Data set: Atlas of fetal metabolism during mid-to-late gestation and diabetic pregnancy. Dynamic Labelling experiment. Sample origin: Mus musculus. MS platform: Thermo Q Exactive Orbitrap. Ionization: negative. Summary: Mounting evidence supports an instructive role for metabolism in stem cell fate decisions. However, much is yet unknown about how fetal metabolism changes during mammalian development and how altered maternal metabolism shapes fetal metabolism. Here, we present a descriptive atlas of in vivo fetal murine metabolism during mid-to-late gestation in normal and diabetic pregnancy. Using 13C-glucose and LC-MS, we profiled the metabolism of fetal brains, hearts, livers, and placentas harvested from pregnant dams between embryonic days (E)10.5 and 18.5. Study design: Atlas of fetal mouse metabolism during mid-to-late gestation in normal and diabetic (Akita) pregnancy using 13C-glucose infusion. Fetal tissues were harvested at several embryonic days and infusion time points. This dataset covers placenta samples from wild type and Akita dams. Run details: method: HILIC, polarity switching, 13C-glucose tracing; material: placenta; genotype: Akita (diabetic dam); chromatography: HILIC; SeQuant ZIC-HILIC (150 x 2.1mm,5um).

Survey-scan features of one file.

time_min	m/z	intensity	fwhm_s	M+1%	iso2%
2.24	145.0503	4.0e4	23	-	-
2.24	417.9739	3.2e4	32	-	-
2.24	99.0185	2.5e4	79	-	-
2.24	175.0610	2.4e4	19	-	-
2.24	81.0444	2.2e4	69	-	-
2.24	188.0704	1.7e4	19	-	-
2.24	433.9475	1.5e4	66	-	-
2.24	272.0176	1.5e4	69	-	-
2.24	138.0658	1.4e4	69	-	-
2.24	177.0769	1.3e4	13	-	-
2.29	210.0065	1.7e5	26	-	-
2.29	217.0164	1.6e5	12	-	-
2.29	416.8402	4.9e4	98	-	-
2.29	197.0216	2.8e4	22	-	-
2.29	74.9893	2.4e4	36	-	-
2.29	368.0300	1.6e4	50	-	-
2.29	116.9194	1.3e4	66	-	-
2.29	360.8866	1.3e4	56	-	-
2.29	282.9096	1.3e4	50	-	-
2.29	125.0229	1.2e4	22	-	-
2.29	166.0435	1.2e4	56	-	-
2.29	137.0593	1.2e4	33	-	-
2.29	199.1076	1.1e4	16	-	-
2.35	194.0116	2.0e5	26	8	-
2.35	262.0663	3.4e4	62	-	-
2.35	286.9241	1.9e4	56	-	-
2.35	193.0607	1.8e4	32	-	-
2.35	302.0587	1.7e4	56	-	-
2.35	162.0217	1.2e4	20	-	-
2.40	202.0496	6.1e4	20	-	-
2.40	177.0213	5.4e4	26	-	-
2.40	192.0323	2.3e4	43	-	-
2.40	337.2010	1.5e4	23	-	-
2.46	127.0498	3.2e4	69	-	-
2.46	123.9006	3.1e4	85	-	-
2.46	320.8943	2.3e4	72	-	-
2.46	124.9899	2.2e4	13	-	-
2.46	239.9960	2.1e4	14	-	-
2.46	260.9279	1.7e4	62	-	-
2.46	125.8989	1.2e4	57	-	-
2.46	96.9587	1.2e4	13	-	-
2.46	148.0390	1.0e4	20	-	-
2.51	169.0161	2.0e4	17	-	-
2.51	198.0395	1.4e4	31	-	-
2.51	198.9987	1.4e4	59	-	-
2.51	298.9124	1.3e4	50	-	-
2.51	108.0440	1.2e4	66	-	-
2.51	219.9387	9.1e3	24	-	-
2.51	173.1169	9.1e3	34	-	-
2.51	221.1170	8.4e3	31	-	-
2.57	198.9530	3.7e4	89	-	-
2.57	264.1596	9.4e3	23	-	-
2.63	133.9902	3.3e4	20	-	-
2.63	233.0114	3.0e4	20	-	-
2.63	241.0820	2.2e4	24	-	-
2.63	280.9018	1.7e4	56	-	-
2.63	260.1283	1.1e4	47	-	-
2.63	214.0704	9.1e3	24	-	-
2.68	220.9350	3.3e4	72	-	-
2.68	164.9850	1.8e4	17	-	-
2.68	149.0342	1.3e4	14	-	-
2.68	153.0542	9.5e3	31	-	-
2.68	168.0288	8.6e3	20	-	-
2.74	227.9961	9.4e4	17	-	-
2.74	203.0007	8.2e4	13	-	-
2.74	226.0473	1.7e4	20	-	-
2.74	158.0597	1.6e4	17	-	-
2.74	307.1652	1.2e4	59	-	-
2.74	94.9823	1.0e4	34	-	-
2.74	235.1803	9.0e3	14	-	-
2.80	125.0342	2.0e5	21	-	-
2.80	151.0498	1.5e5	24	-	-
2.80	136.9899	1.8e4	24	-	-
2.80	208.0967	1.3e4	62	-	-
2.80	188.0551	1.3e4	57	-	-
2.85	286.8894	1.6e4	33	-	-
2.85	198.0769	1.2e4	34	-	-
2.85	135.0662	1.1e4	37	-	-
2.85	171.0761	7.8e3	27	-	-
2.91	252.0868	1.0e5	50	-	-
2.91	132.0110	8.1e4	34	-	-
2.91	113.0342	6.0e4	24	-	-
2.91	179.0337	2.8e4	20	-	-
2.91	195.0320	2.4e4	27	-	-
2.91	246.0562	2.3e4	40	-	-
2.91	222.0759	2.3e4	47	-	-
2.91	255.0968	2.0e4	44	-	-
2.91	211.0146	1.6e4	34	-	-
2.91	124.0389	1.4e4	66	-	-
2.91	235.0749	1.4e4	30	-	-
2.91	186.0395	1.2e4	31	-	-
2.97	189.0326	1.4e5	44	-	-
2.97	155.0447	8.3e4	44	-	-
2.97	163.0701	5.8e4	47	-	-
2.97	177.0391	3.0e4	23	-	-
2.97	218.0911	2.4e4	62	-	-
2.97	225.0873	1.8e4	43	-	-
2.97	152.0451	1.5e4	59	-	-
2.97	177.0769	1.3e4	37	-	-
2.97	218.1165	1.2e4	44	-	-
2.97	202.0716	1.2e4	23	-	-
2.97	215.0661	1.1e4	27	-	-
2.97	208.0273	1.0e4	21	-	-
2.97	248.8941	1.0e4	23	-	-
2.97	305.2145	9.2e3	40	-	-
3.02	240.0842	1.1e5	62	-	-
3.02	146.0808	8.3e4	62	-	-
3.02	193.0808	5.1e4	43	-	-
3.02	180.0323	4.5e4	43	-	-
3.02	180.0401	2.7e4	37	-	-
3.02	166.0603	2.4e4	26	-	-
3.02	111.0549	1.8e4	66	-	-
3.02	322.0760	1.4e4	50	-	-
3.02	224.0819	1.4e4	63	-	-
3.02	224.0119	1.3e4	37	-	-
3.02	121.0644	1.2e4	23	-	-
3.07	88.0390	1.4e5	37	-	-
3.07	133.0491	4.1e4	40	-	-
3.07	120.9950	2.5e4	26	-	-
3.07	263.0431	2.5e4	16	-	-
3.07	218.1110	2.0e4	33	-	-
3.07	196.0640	1.5e4	43	-	-
3.07	212.0529	9.8e3	20	-	-
3.13	110.9743	1.7e5	13	-	-
3.13	129.0178	1.0e5	23	-	-
3.13	238.0861	8.5e4	26	-	-
3.13	203.1024	5.3e4	57	-	-
3.13	189.0027	5.2e4	41	-	-
3.13	112.0389	4.9e4	85	-	-
3.13	190.0166	3.3e4	30	-	-
3.13	114.0182	3.2e4	76	-	-
3.13	227.0658	3.1e4	16	-	-
3.13	256.0584	2.5e4	26	-	-
3.13	327.0838	2.4e4	47	-	-
3.13	281.0882	2.1e4	30	-	-
3.13	284.0874	1.7e4	26	-	-
3.13	172.0604	1.4e4	62	-	-
3.13	264.8683	8.8e3	17	-	-
3.18	187.9985	3.4e4	23	-	-
3.18	194.0962	2.6e4	19	-	-
3.18	197.0554	1.9e4	23	-	-
3.18	122.0233	1.7e4	66	-	-
3.18	393.9552	1.7e4	66	-	-
3.18	174.0547	1.7e4	16	-	-
3.18	200.1725	1.3e4	60	-	-
3.18	147.0477	1.2e4	30	-	-
3.18	153.0656	1.1e4	16	-	-
3.24	149.0454	6.8e4	26	-	-
3.24	185.0554	6.3e4	36	-	-
3.24	255.0878	4.5e4	30	-	-
3.24	119.0487	3.3e4	16	-	-
3.24	99.0072	3.0e4	22	-	-
3.24	93.0162	2.6e4	76	-	-
3.24	144.0288	2.3e4	33	-	-
3.24	415.1820	2.3e4	23	-	-
3.24	360.0701	2.2e4	23	-	-
3.24	221.0806	2.0e4	66	-	-
3.24	327.9839	1.8e4	57	-	-
3.24	204.0322	1.7e4	16	-	-
3.24	182.9873	1.5e4	69	-	-
3.24	281.1131	1.4e4	23	-	-
3.24	277.1833	1.3e4	57	-	-
3.29	135.0436	1.1e5	32	-	-
3.29	163.0385	1.0e5	23	-	-
3.29	310.8764	1.0e5	104	-	-
3.29	151.0110	6.8e4	16	-	-
3.29	104.0420	5.2e4	63	-	-
3.29	231.0432	4.6e4	36	-	-
3.29	199.0372	3.7e4	20	-	-
3.29	159.0284	2.9e4	20	-	-
3.29	147.0654	1.5e4	33	-	-
3.34	92.0291	2.1e5	28	-	-
3.34	178.0165	8.9e4	29	-	-
3.34	105.0454	6.3e4	29	-	-
3.34	432.8137	4.3e4	51	-	-
3.34	222.0289	3.9e4	16	-	-
3.34	262.0856	2.4e4	36	-	-
3.40	244.9047	1.9e5	101	-	-
3.40	191.0184	3.6e4	26	-	-
3.40	115.0022	3.4e4	85	-	-
3.45	350.8687	8.2e4	94	-	-
3.45	276.0842	7.1e4	25	-	-
3.45	253.9051	4.6e4	78	-	-
3.45	261.1487	3.6e4	244	-	-
3.51	192.0642	1.5e5	25	-	-
3.51	89.0454	1.0e5	15	-	-
3.51	145.9820	3.7e4	35	-	-
3.56	114.0227	1.3e5	22	-	-
3.56	270.9744	1.0e5	28	-	-
3.56	192.9966	8.5e4	29	-	-
3.56	201.0366	8.1e4	22	-	-
3.56	92.0421	7.3e4	22	-	-
3.56	178.9326	5.6e4	102	-	-
3.56	293.8977	3.6e4	101	-	-
3.56	391.8167	3.5e4	48	-	-
3.56	339.1984	3.4e4	215	-	-
3.61	263.0219	9.8e4	15	-	-
3.61	74.0224	9.8e4	19	-	-
3.61	129.0153	9.6e4	25	-	-
3.61	118.0292	9.0e4	22	-	-
3.61	230.1133	6.3e4	32	-	-
3.61	133.0298	4.6e4	25	-	-
3.61	180.9879	3.9e4	247	-	-
3.61	206.9101	3.8e4	32	-	-
3.61	72.9916	2.9e4	45	-	-
3.61	197.0304	2.8e4	35	-	-
3.66	89.0325	2.0e5	25	-	-
3.66	89.0290	1.9e5	16	-	-
3.66	221.0111	1.5e5	32	-	-
3.66	73.0280	1.3e5	28	-	-
3.66	201.0562	1.0e5	32	-	-
3.66	382.8166	6.3e4	35	-	-
3.66	241.2161	3.7e4	111	-	-
3.66	145.0127	3.2e4	32	-	-
3.71	317.1241	2.0e5	22	-	-
3.71	143.0447	1.6e5	16	-	-
3.71	326.8502	1.1e5	74	-	-
3.71	366.8423	7.7e4	41	-	-
3.71	199.0145	7.2e4	16	-	-
3.71	224.0211	6.7e4	25	-	-
3.71	328.0439	5.2e4	35	-	-
3.71	309.8713	4.0e4	51	-	-
3.71	448.7877	3.7e4	35	-	-
3.71	137.9391	3.2e4	146	-	-
3.77	308.1239	7.3e4	22	-	-
3.77	360.0699	6.2e4	16	-	-
3.77	113.0536	2.8e4	20	-	-
3.82	226.0821	1.2e5	28	-	-
3.82	204.0628	1.2e5	13	-	-
3.82	185.1533	3.1e4	152	-	-
3.82	173.9829	2.7e4	13	-	-
3.82	198.9530	2.5e4	26	-	-
3.82	282.2793	1.6e4	51	-	-
3.82	125.0956	1.6e4	45	-	-
3.82	763.5578	1.3e4	13	-	-
3.82	228.2039	1.3e4	19	-	-
3.82	88.0390	1.1e4	19	-	-
3.87	159.0760	1.2e5	13	-	-
3.87	149.0440	8.1e4	16	-	-
3.87	415.1818	5.5e4	20	-	-
3.87	181.0354	4.4e4	19	-	-
3.87	155.0699	1.9e4	94	-	-
3.87	184.9665	1.5e4	42	-	-
3.87	97.0393	1.2e4	19	-	-
3.87	236.9090	1.1e4	19	-	-
3.93	156.1015	1.4e5	29	9	-
3.93	322.1131	8.6e4	32	15	-
3.93	185.0918	3.4e4	26	-	-
3.93	166.0598	2.3e4	42	-	-
3.93	305.0355	1.4e4	13	-	-
3.93	140.0338	1.4e4	20	-	-
3.98	196.0715	1.7e5	26	9	9
3.98	320.0909	1.0e5	13	-	-
3.98	220.0918	1.0e5	29	14	-
3.98	155.0084	7.5e4	16	-	-
3.98	281.0172	7.4e4	26	-	-
3.98	265.0433	6.7e4	23	-	-
3.98	176.0551	6.5e4	26	-	-
3.98	296.0989	5.6e4	29	-	-
3.98	218.1022	5.1e4	26	-	-
3.98	200.0552	4.9e4	23	-	-
3.98	110.0345	4.8e4	26	-	-
3.98	464.7616	3.1e4	46	-	-
3.98	321.0094	2.3e4	16	-	-
3.98	504.7540	1.5e4	23	-	-
3.98	336.9836	1.4e4	16	-	-
3.98	148.0600	1.3e4	16	-	-
3.98	168.0651	1.1e4	23	-	-
3.98	139.0749	9.3e3	19	-	-
4.04	189.0867	1.2e5	19	-	-
4.04	195.0432	6.7e4	16	-	-
4.04	279.0380	5.8e4	16	-	-
4.04	150.0158	5.3e4	32	-	-
4.04	110.0233	4.4e4	49	-	-
4.04	201.1119	2.3e4	39	-	-
4.04	316.1752	1.9e4	26	-	-
4.04	281.0347	1.9e4	13	-	-
4.09	245.0768	1.4e5	23	9	-
4.09	198.1123	1.2e5	26	-	-
4.09	165.9897	4.3e4	32	-	-
4.09	140.9848	2.4e4	16	-	-
4.09	190.0709	2.0e4	45	-	-
4.09	135.0646	1.8e4	13	-	-
4.09	253.0490	1.8e4	17	-	-
4.09	174.0394	1.4e4	13	-	-
4.09	133.0393	1.2e4	23	-	-
4.15	294.9241	7.6e4	20	-	-
4.15	144.0288	7.3e4	23	-	-
4.15	126.0182	7.2e4	23	-	-
4.15	278.9503	5.5e4	16	-	-
4.15	139.0498	5.4e4	26	-	-
4.15	212.9784	5.0e4	20	-	-
4.15	91.0386	4.3e4	20	-	-
4.15	134.0218	4.0e4	20	-	-
4.15	334.9166	3.2e4	16	-	-
4.15	447.2080	2.7e4	36	-	-
4.15	416.8623	2.5e4	16	-	-
4.15	197.0044	2.2e4	16	-	-
4.15	153.0290	2.1e4	26	-	-
4.15	144.0652	1.8e4	36	-	-
4.15	210.0430	1.3e4	13	-	-
4.20	142.9906	8.4e4	16	-	-
4.20	136.0268	6.9e4	20	-	-
4.20	221.9786	4.4e4	16	-	-
4.20	168.0262	4.1e4	20	-	-
4.20	310.8981	3.5e4	20	-	-
4.20	350.8903	2.7e4	16	-	-
4.20	135.0356	2.6e4	16	-	-
4.20	404.1294	2.5e4	13	-	-
4.20	325.8453	2.5e4	36	-	-
4.20	169.0856	2.0e4	52	-	-
4.20	182.0114	2.0e4	13	-	-
4.20	432.8361	1.8e4	16	-	-
4.20	209.0531	1.6e4	13	-	-
4.20	237.9527	1.6e4	16	-	-
4.20	138.0545	1.3e4	29	-	-
4.26	160.0600	2.0e5	20	-	-
4.26	74.0233	1.7e5	23	-	-
4.26	206.0449	1.6e5	20	9	-
4.26	144.0440	1.5e5	20	-	-
4.26	249.0064	1.4e5	13	-	-
4.26	207.0763	9.8e4	16	-	-
4.26	184.0003	5.4e4	23	-	-
4.26	139.0056	4.7e4	29	-	-
4.26	104.0338	4.0e4	20	-	-
4.26	219.0973	3.8e4	33	-	-
4.26	84.0440	3.7e4	23	-	-
4.26	176.0703	3.5e4	26	-	-
4.26	137.0228	3.2e4	26	-	-
4.26	228.9523	3.1e4	20	-	-
4.26	164.9535	2.2e4	108	-	-
4.26	185.1168	2.2e4	54	-	-
4.26	142.0495	2.2e4	23	-	-
4.26	219.0764	1.7e4	13	-	-
4.26	253.1183	1.7e4	20	-	-
4.26	195.0527	1.6e4	13	-	-
4.26	201.0869	1.5e4	36	-	-
4.26	184.0604	1.5e4	29	-	-
4.26	246.1085	1.3e4	23	-	-
4.26	260.1281	1.2e4	29	-	-
4.31	260.8788	1.5e5	70	-	-
4.31	299.1367	9.8e4	19	-	-
4.31	131.0829	8.9e4	35	-	-
4.31	283.1629	8.5e4	16	-	-
4.31	170.0781	6.6e4	23	-	-
4.31	283.0674	6.2e4	20	-	-
4.31	230.0423	5.4e4	23	-	-
4.31	269.8791	5.2e4	77	-	-
4.31	480.7357	3.2e4	26	-	-
4.31	122.9742	3.2e4	63	-	-
4.31	176.0008	2.7e4	13	-	-
4.31	187.9329	2.7e4	48	-	-
4.31	209.0685	2.3e4	19	-	-
4.31	344.8219	2.3e4	45	-	-
4.31	407.7907	2.2e4	36	-	-
4.31	166.0456	2.1e4	45	-	-
4.31	418.1820	2.0e4	54	-	-
4.31	145.1219	2.0e4	51	-	-
4.31	169.0602	2.0e4	23	-	-
4.31	366.1027	1.9e4	13	-	-
4.31	278.1235	1.9e4	20	-	-
4.31	226.1074	1.7e4	42	-	-
4.31	425.9030	1.6e4	29	-	-
4.31	226.0821	1.5e4	17	-	-
4.31	223.9931	1.2e4	13	-	-
4.31	328.1541	1.0e4	39	-	-
4.36	130.0807	2.0e5	35	-	-
4.36	158.0808	1.0e5	35	-	-
4.36	358.7980	1.0e5	32	-	-
4.36	342.8239	9.8e4	61	-	-
4.36	130.0791	9.3e4	20	-	-
4.36	398.7902	5.5e4	36	-	-
4.36	324.1651	5.1e4	13	-	-
4.36	186.0523	4.7e4	22	-	-
4.36	414.7642	4.1e4	26	-	-
4.36	130.0695	3.4e4	26	-	-
4.36	174.0156	3.4e4	13	-	-
4.36	130.1010	2.8e4	22	-	-
4.36	162.0546	2.7e4	26	-	-
4.36	341.8188	2.5e4	22	-	-
4.36	496.7096	2.1e4	20	-	-
4.36	97.0281	1.7e4	45	-	-
4.36	210.0912	1.6e4	19	-	-
4.36	239.0585	1.3e4	36	-	-
4.36	221.1171	1.2e4	29	-	-
4.36	183.1377	1.1e4	39	-	-
4.42	203.0661	1.3e5	29	13	-
4.42	337.0430	8.5e4	26	-	-
4.42	161.0440	4.8e4	26	-	-
4.42	317.0928	4.3e4	13	-	-
4.42	117.0542	3.8e4	48	-	-
4.42	113.0593	3.2e4	136	-	-
4.42	221.0654	2.1e4	22	-	-
4.42	206.0760	1.8e4	16	-	-
4.42	221.8895	1.8e4	48	-	-
4.42	94.0284	1.7e4	45	-	-
4.42	416.7621	1.6e4	16	-	-
4.47	75.0073	1.7e5	19	-	-
4.47	101.0230	1.4e5	35	-	-
4.47	103.0134	8.7e4	19	-	-
